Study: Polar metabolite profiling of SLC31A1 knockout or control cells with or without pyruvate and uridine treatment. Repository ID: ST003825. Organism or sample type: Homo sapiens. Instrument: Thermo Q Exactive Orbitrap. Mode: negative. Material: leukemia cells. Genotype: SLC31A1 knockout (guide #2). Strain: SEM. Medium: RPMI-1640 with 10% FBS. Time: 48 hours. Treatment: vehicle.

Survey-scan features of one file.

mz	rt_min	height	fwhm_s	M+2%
241.974	5.61	3.2e5	6	-
261.061	5.62	6.4e5	19	-
587.996	5.62	3.7e5	9	-
394.747	5.64	1.2e6	9	-
138.991	5.64	8.3e5	6	-
759.974	5.67	8.1e5	7	-
112.988	5.67	6.9e5	6	-
396.022	5.71	8.7e5	22	-
277.009	5.73	3.3e5	6	-
87.996	5.74	8.7e5	9	-
302.015	5.74	3.5e5	4	-
137.105	5.76	1.6e6	19	-
306.967	5.76	1.3e6	12	-
152.984	5.76	8.8e5	15	-
415.010	5.76	6.6e5	13	-
258.025	5.76	5.6e5	17	-
338.958	5.76	4.1e5	9	-
156.959	5.76	3.8e5	6	-
257.945	5.78	8.7e5	8	-
261.229	5.78	4.1e5	6	-
395.166	5.79	1.5e6	7	-
258.087	5.79	1.2e6	9	-
154.996	5.79	1.1e6	18	-
102.020	5.79	1.1e6	34	-
123.986	5.79	7.9e5	12	-
391.034	5.79	7.7e5	25	-
202.987	5.79	7.1e5	7	-
197.481	5.79	6.1e5	7	-
235.978	5.79	5.3e5	9	-
127.004	5.79	5.1e5	9	-
306.842	5.79	4.6e5	11	-
395.189	5.81	7.1e5	3	-
303.957	5.81	3.3e5	6	-
152.985	5.81	1.0e6	24	-
234.970	5.81	6.5e5	4	-
353.975	5.81	6.0e5	4	-
189.979	5.81	5.8e5	10	-
201.002	5.81	5.6e5	9	-
88.107	5.81	5.1e5	7	-
277.990	5.83	9.6e5	7	-
145.014	5.84	1.4e6	35	-
85.029	5.84	1.1e6	40	-
184.023	5.84	7.1e5	13	-
122.025	5.84	7.0e5	7	-
83.014	5.84	6.8e5	12	-
176.984	5.84	5.4e5	7	-
189.992	5.86	9.7e5	10	-
154.003	5.86	9.2e5	21	-
759.974	5.86	7.0e5	7	-
205.974	5.86	6.8e5	12	-
380.986	5.86	6.7e5	16	-
154.047	5.86	5.6e5	16	-
147.020	5.86	5.5e5	7	-
140.990	5.86	5.5e5	10	-
78.906	5.86	4.2e5	18	-
395.914	5.88	1.0e6	32	-
395.926	5.88	7.6e5	12	-
257.936	5.88	6.4e5	4	-
273.962	5.88	3.0e5	19	-
395.015	5.89	8.5e5	6	-
94.996	5.91	1.2e6	18	-
87.996	5.91	1.1e6	10	-
202.987	5.91	7.1e5	7	-
215.987	5.91	6.3e5	10	-
177.979	5.94	1.2e6	16	-
259.970	5.94	9.5e5	9	-
395.941	5.94	8.0e5	7	-
174.002	5.94	6.7e5	9	-
111.994	5.94	6.6e5	12	-
399.960	5.94	3.1e5	3	-
257.937	5.96	5.0e5	7	-
306.967	5.96	1.5e6	9	-
154.996	5.96	8.8e5	18	-
124.987	5.96	7.0e5	6	-
197.481	5.96	6.4e5	7	-
138.968	5.96	5.4e5	6	-
130.023	5.99	5.4e5	13	-
394.748	6.01	9.4e5	3	-
106.996	6.03	1.4e6	6	-
135.030	6.03	9.4e5	16	-
380.986	6.03	7.2e5	19	-
217.021	6.03	4.8e5	13	-
186.957	6.03	4.3e5	16	-
409.044	6.03	4.3e5	7	-
203.083	6.03	3.4e5	10	-
813.927	6.06	4.5e5	7	-
194.011	6.06	3.7e5	7	-
228.951	6.08	9.9e5	10	-
759.974	6.08	5.7e5	15	-
83.014	6.08	4.2e5	16	-
234.034	6.08	3.0e5	6	-
586.993	6.10	1.2e6	56	-
395.757	6.10	2.9e5	7	-
306.842	6.10	2.7e5	7	-
338.958	6.11	1.0e6	14	-
87.009	6.11	5.4e5	32	-
154.058	6.11	4.4e5	6	-
122.007	6.11	3.6e5	10	-
394.756	6.13	1.4e6	6	-
106.996	6.13	8.2e5	7	-
123.986	6.13	5.1e5	13	-
270.042	6.13	3.0e5	13	-
185.965	6.13	2.9e5	6	-
399.961	6.13	2.6e5	9	-
307.127	6.13	2.3e5	7	-
122.025	6.16	7.6e5	19	-
458.909	6.16	6.4e5	8	-
127.004	6.16	4.3e5	10	-
277.009	6.16	3.8e5	10	-
197.977	6.16	2.7e5	6	-
396.022	6.18	6.3e5	15	-
594.979	6.18	5.6e5	19	-
232.993	6.18	5.6e5	9	-
179.996	6.18	5.3e5	15	-
111.994	6.18	3.9e5	7	-
257.938	6.18	3.4e5	6	-
137.036	6.18	3.3e5	7	-
379.979	6.18	3.2e5	5	-
307.023	6.20	5.6e5	9	-
90.028	6.21	9.7e5	41	-
152.985	6.23	1.2e6	19	-
87.996	6.23	9.9e5	4	-
154.996	6.23	7.7e5	13	-
256.973	6.23	7.6e5	3	-
618.958	6.23	4.0e5	21	-
351.011	6.23	2.3e5	12	-
399.961	6.25	3.3e5	4	-
108.003	6.26	6.7e5	13	-
258.977	6.26	5.1e5	6	-
395.036	6.27	1.4e6	9	-
287.041	6.27	3.3e5	13	-
88.106	6.28	3.3e5	6	-
226.009	6.30	1.1e6	9	-
106.996	6.30	8.1e5	4	-
353.975	6.30	5.4e5	9	-
241.974	6.30	3.5e5	10	-
394.743	6.32	8.7e5	9	-
243.990	6.33	4.7e5	21	-
257.867	6.35	5.5e5	4	-
257.963	6.35	1.1e6	18	-
395.941	6.35	9.4e5	19	-
124.987	6.35	7.1e5	7	-
164.018	6.35	6.7e5	16	-
205.974	6.35	6.1e5	6	-
200.013	6.35	4.7e5	9	-
310.977	6.35	3.4e5	18	-
416.947	6.37	1.3e6	6	-
87.997	6.38	1.2e6	13	-
228.979	6.38	1.2e6	30	-
106.996	6.38	1.1e6	7	-
156.001	6.38	5.5e5	13	-
394.881	6.40	1.3e6	7	-
277.991	6.40	1.3e6	29	-
307.023	6.40	7.5e5	6	-
394.762	6.40	1.6e6	25	-
257.874	6.40	1.1e6	16	-
94.996	6.40	8.5e5	10	-
795.943	6.40	7.8e5	10	-
123.986	6.40	6.4e5	10	-
232.993	6.40	5.7e5	5	-
214.995	6.40	5.4e5	9	-
152.985	6.43	1.1e6	10	-
88.106	6.43	4.1e5	9	-
395.914	6.47	1.0e6	27	-
306.949	6.47	8.7e5	27	-
230.982	6.48	1.4e6	6	-
258.091	6.48	1.1e6	12	-
258.004	6.48	9.6e5	4	-
123.994	6.48	8.6e5	21	-
154.996	6.48	8.3e5	13	-
124.987	6.48	7.6e5	4	-
177.979	6.48	6.5e5	10	-
234.985	6.48	4.8e5	8	-
139.985	6.48	4.7e5	9	-
229.016	6.48	3.8e5	14	-
394.774	6.50	7.0e5	6	-
257.879	6.50	2.6e5	6	-
87.996	6.50	1.2e6	9	-
257.963	6.50	1.1e6	10	-
154.003	6.50	7.3e5	19	-
154.048	6.50	4.5e5	19	-
292.965	6.50	4.0e5	4	-
307.128	6.50	3.9e5	29	-
135.986	6.53	1.3e6	24	-
123.986	6.53	6.1e5	10	-
108.003	6.53	5.1e5	7	-
88.107	6.53	5.0e5	12	-
71.014	6.53	4.8e5	7	-
76.748	6.53	3.5e5	9	-
201.021	6.53	3.1e5	6	-
394.881	6.55	9.7e5	20	-
396.022	6.55	6.9e5	24	-
215.995	6.55	8.1e5	15	-
307.004	6.60	8.7e5	9	-
307.000	6.60	7.3e5	9	-
174.002	6.60	4.0e5	7	-
167.988	6.60	4.0e5	18	-
394.754	6.63	1.5e6	8	-
395.167	6.63	1.2e6	6	-
152.985	6.63	8.9e5	7	-
257.869	6.63	6.7e5	6	-
258.097	6.63	3.4e5	9	-
395.048	6.65	6.3e5	7	-
399.961	6.65	2.7e5	21	-
154.996	6.65	7.4e5	4	-
154.015	6.65	6.2e5	24	-
130.087	6.65	4.4e5	18	-
85.029	6.65	3.6e5	9	-
395.185	6.68	5.7e5	10	-
257.872	6.68	5.7e5	9	-
306.844	6.68	2.4e5	9	-
122.025	6.70	7.5e5	42	-
286.920	6.70	3.0e5	24	-
283.264	6.70	2.7e5	10	-
153.946	6.70	2.7e5	12	-
139.985	6.70	2.7e5	6	-
152.985	6.73	7.9e5	13	-
71.014	6.73	2.3e5	6	-
154.984	6.75	7.8e5	4	-
201.026	6.75	3.7e5	6	-
248.973	6.75	3.3e5	9	-
395.036	6.77	1.3e6	16	-
395.941	6.78	6.0e5	9	-
813.926	6.78	4.7e5	13	-
256.973	6.78	2.7e5	3	-
395.049	6.79	5.4e5	12	-
106.996	6.80	5.0e5	7	-
258.090	6.80	2.3e5	7	-
167.988	6.80	2.2e5	9	-
200.998	6.80	2.0e5	15	-
396.175	6.80	2.0e5	7	-
76.748	6.80	1.3e5	9	-
394.744	6.82	4.9e5	9	-
156.996	6.85	2.3e5	15	-
280.104	6.85	1.4e5	12	-
123.009	6.87	3.3e5	43	-
166.015	6.87	2.7e5	67	-
256.046	6.87	2.6e5	12	-
307.000	6.87	1.9e5	6	-
151.994	6.87	1.5e5	7	-
584.977	6.89	3.9e5	11	-
335.043	6.89	1.3e5	4	-
276.017	6.90	8.8e5	23	-
759.974	6.90	6.7e5	24	-
814.922	6.90	3.1e5	9	-
137.105	6.90	2.7e5	22	-
111.020	6.90	1.4e5	6	-
226.009	6.90	1.2e5	3	-
689.029	6.92	1.9e5	7	-
288.975	6.92	1.5e5	3	-
760.969	6.92	7.7e5	9	-
121.030	6.92	7.4e5	107	-
201.026	6.92	4.3e5	15	-
290.057	6.92	2.1e5	2	-
669.048	6.92	1.9e5	6	-
73.029	6.92	1.6e5	6	-
153.946	6.92	1.4e5	16	-
315.072	6.92	1.3e5	12	-
378.076	6.92	9.1e4	9	-
247.063	6.94	6.8e5	7	-
291.053	6.94	5.2e5	4	-
657.038	6.94	1.3e5	6	-
163.061	6.95	1.1e6	12	-
159.011	6.95	7.3e5	6	-
217.021	6.95	6.2e5	22	-
363.039	6.95	4.7e5	12	-
247.027	6.95	4.4e5	6	-
395.169	6.95	4.2e5	6	-
202.041	6.95	4.1e5	7	-
245.030	6.95	4.0e5	18	-
439.046	6.95	2.8e5	9	-
235.046	6.95	2.5e5	18	-
126.905	6.95	2.4e5	18	-
594.978	6.95	2.3e5	6	-
246.067	6.95	2.2e5	7	-
379.978	6.95	2.1e5	23	-
774.964	6.95	1.9e5	6	-
291.036	6.95	1.6e5	19	-
362.042	6.95	1.6e5	13	-
301.057	6.95	1.5e5	10	-
231.014	6.95	1.4e5	5	-
244.007	6.95	1.3e5	13	-
292.012	6.95	1.2e5	6	-
556.982	6.95	1.2e5	6	-
333.047	6.97	1.1e6	15	-
556.026	6.97	7.5e4	12	-
203.037	6.97	1.3e6	7	-
120.999	6.97	1.1e6	16	-
207.051	6.97	7.4e5	22	-
116.035	6.97	4.4e5	27	-
377.073	6.97	3.9e5	10	-
378.989	6.97	3.6e5	11	-
109.041	6.97	3.6e5	22	-
277.009	6.97	3.3e5	11	-
169.062	6.97	3.1e5	16	-
291.008	6.97	3.0e5	12	-
201.088	6.97	2.7e5	27	-
593.959	6.97	2.7e5	12	-
217.053	6.97	2.2e5	7	-
125.007	6.97	2.1e5	39	-
103.040	6.97	2.1e5	18	-
302.052	6.97	1.9e5	16	-
557.020	6.97	1.6e5	13	-
465.101	6.97	1.3e5	10	-
248.067	6.97	7.6e4	6	-
321.001	6.99	1.4e6	15	-
426.938	6.99	1.3e6	3	-
416.947	6.99	8.2e5	3	-
395.036	6.99	6.1e5	6	-
261.042	6.99	3.6e5	7	-
394.882	6.99	2.7e5	9	-
316.040	6.99	2.1e5	17	-
274.057	6.99	2.0e5	17	-
288.043	6.99	1.6e5	6	-
340.992	6.99	1.3e5	10	-
319.048	7.00	1.6e6	9	-
153.067	7.00	1.4e6	16	-
245.015	7.00	1.4e6	20	-
116.072	7.00	1.2e6	13	-
335.062	7.00	1.1e6	19	-
394.987	7.00	1.0e6	6	-
289.029	7.00	9.7e5	16	-
275.041	7.00	9.5e5	18	-
151.051	7.00	9.0e5	16	-
165.997	7.00	8.7e5	16	-
231.051	7.00	8.2e5	27	-
135.057	7.00	4.8e5	24	-
123.056	7.00	4.8e5	19	-
174.013	7.00	4.6e5	25	-
71.014	7.00	4.5e5	9	-
133.014	7.00	3.6e5	12	-
318.052	7.00	3.4e5	10	-
304.068	7.00	2.9e5	17	-
124.004	7.00	2.9e5	18	-
315.036	7.00	2.9e5	15	-
518.963	7.00	2.8e5	13	-
417.069	7.00	2.8e5	13	-
203.020	7.00	2.7e5	15	-
152.083	7.00	2.6e5	9	-
405.069	7.00	2.5e5	8	-
307.067	7.00	2.4e5	15	-
359.062	7.00	2.4e5	13	-
271.057	7.00	2.4e5	6	-
452.042	7.00	2.3e5	7	-
183.078	7.00	2.3e5	16	-
425.057	7.00	2.2e5	6	-
431.095	7.00	2.1e5	20	-
385.089	7.00	2.1e5	8	-
274.025	7.00	2.0e5	9	-
386.973	7.00	1.9e5	3	-
273.062	7.00	1.9e5	16	-
161.036	7.00	1.8e5	57	-
317.052	7.00	1.8e5	34	-
322.997	7.00	1.6e5	7	-
133.041	7.00	1.6e5	9	-
329.052	7.00	1.4e5	6	-
334.050	7.00	1.4e5	16	-
258.062	7.00	1.4e5	16	-
278.060	7.00	1.4e5	6	-
199.073	7.00	1.3e5	7	-
276.073	7.00	1.1e5	6	-
91.249	7.00	9.6e4	10	-
555.022	7.02	3.2e5	12	-
493.064	7.02	1.7e5	17	-
161.009	7.02	1.1e6	19	-
122.086	7.02	9.0e5	16	-
87.009	7.02	8.4e5	22	-
287.041	7.02	6.5e5	18	-
141.019	7.02	6.4e5	4	-
152.996	7.02	6.2e5	13	-
189.041	7.02	4.8e5	16	-
137.036	7.02	3.2e5	42	-
200.057	7.02	2.7e5	12	-
289.057	7.02	2.7e5	18	-
319.988	7.02	2.6e5	16	-
237.062	7.02	2.4e5	17	-
270.042	7.02	1.7e5	13	-
114.020	7.02	1.6e5	27	-
150.067	7.02	1.4e5	12	-
122.007	7.02	1.4e5	15	-
294.994	7.02	1.3e5	13	-
125.002	7.02	1.3e5	7	-
381.969	7.02	1.3e5	9	-
406.994	7.02	9.6e4	10	-
277.000	7.02	9.1e4	9	-
457.058	7.02	8.8e4	9	-
273.026	7.02	8.7e4	4	-
423.058	7.04	1.1e5	14	-
192.023	7.05	1.3e6	25	-
390.037	7.05	1.1e6	10	-
322.004	7.05	6.6e5	15	-
305.052	7.05	5.7e5	42	-
273.073	7.05	4.3e5	21	-
193.024	7.05	3.2e5	22	-
245.039	7.05	2.8e5	11	-
167.005	7.05	2.7e5	21	-
126.020	7.05	2.4e5	30	-
234.034	7.05	2.3e5	11	-
139.999	7.05	2.2e5	13	-
159.030	7.05	2.2e5	55	-
